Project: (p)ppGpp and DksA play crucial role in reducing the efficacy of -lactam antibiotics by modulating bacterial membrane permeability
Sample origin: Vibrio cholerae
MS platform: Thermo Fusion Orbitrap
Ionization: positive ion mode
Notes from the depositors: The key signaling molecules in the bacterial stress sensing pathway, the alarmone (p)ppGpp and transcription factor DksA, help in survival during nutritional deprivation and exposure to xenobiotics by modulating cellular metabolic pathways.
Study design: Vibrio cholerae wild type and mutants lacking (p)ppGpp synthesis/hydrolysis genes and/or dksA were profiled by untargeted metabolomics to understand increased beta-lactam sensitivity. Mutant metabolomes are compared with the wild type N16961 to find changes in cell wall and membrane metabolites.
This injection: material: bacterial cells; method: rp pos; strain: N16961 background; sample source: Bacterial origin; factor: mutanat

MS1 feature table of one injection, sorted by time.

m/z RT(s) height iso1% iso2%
221.1900 700 6.9e3 - -
673.4806 701 2.8e4 - -
710.4976 701 1.5e4 - -
382.3316 701 1.4e4 - -
740.4743 701 1.1e4 73 -
729.9964 701 1.1e4 101 -
696.4883 701 7.6e3 - -
154.9647 701 7.3e3 - -
348.3109 703 3.0e4 - -
385.7245 703 2.9e4 58 -
552.3530 703 2.4e4 - -
287.2369 703 2.4e4 - -
715.4522 703 2.2e4 - -
475.2367 703 2.2e4 - -
765.5468 703 2.2e4 - -
354.3366 703 2.1e4 - -
429.2403 703 2.0e4 - -
168.9803 703 1.8e4 - -
727.5072 703 1.6e4 73 -
603.5345 703 1.5e4 - -
665.5328 703 1.2e4 - -
721.9813 703 1.1e4 - -
680.4800 703 1.1e4 - -
477.2927 703 9.7e3 - -
617.5127 703 9.3e3 - -
499.2747 703 8.2e3 - -
792.6292 703 7.2e3 - -
485.8428 705 2.1e4 65 -
672.5257 705 2.1e4 - -
775.4206 705 1.7e4 - -
667.4309 705 1.4e4 - -
677.4810 705 1.4e4 - -
750.9929 705 1.2e4 103 -
723.9697 705 9.8e3 - -
388.3422 705 9.6e3 - -
758.4361 705 7.7e3 - -
214.1130 705 6.6e3 - -
589.4286 707 3.0e4 - -
628.4992 707 2.7e4 - -
633.4549 707 1.8e4 - -
